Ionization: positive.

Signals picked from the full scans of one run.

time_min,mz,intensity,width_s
0.99,381.092,1.9e3,4
0.99,543.155,1.3e3,5
0.99,263.028,5.4e2,8
0.99,365.122,1.6e2,4
0.99,249.051,8.8e1,5
0.99,127.045,6.9e1,6
0.99,145.057,6.5e1,3
0.99,130.057,4.3e1,8
1.00,533.089,2.1e2,6
1.00,396.065,9.9e1,4
1.00,513.994,3.5e1,6
1.02,494.009,3.0e1,8
1.02,157.020,2.5e1,9
1.04,291.037,2.4e1,11
1.05,118.092,1.3e2,10
1.05,327.982,2.6e1,5
1.07,399.011,3.5e1,14
1.07,288.940,2.8e1,9
1.09,172.988,2.8e1,11
1.11,187.988,3.5e1,11
1.12,645.946,2.2e1,11
1.14,334.951,2.9e1,9
1.14,336.993,2.4e1,12
1.16,324.985,4.5e2,12
1.16,231.986,1.3e2,15
1.16,277.985,1.2e2,12
1.16,321.977,7.8e1,12
1.16,229.972,4.4e1,9
1.16,328.979,4.4e1,11
1.16,169.984,3.2e1,14
1.16,452.869,2.9e1,13
1.16,586.904,2.7e1,9
1.16,364.999,2.4e1,9
1.17,236.966,7.8e1,15
1.17,322.988,4.8e1,10
1.17,628.027,2.3e1,11
1.17,189.964,2.2e1,8
1.17,459.005,2.1e1,7
1.19,185.983,2.4e1,19
1.19,494.001,2.3e1,10
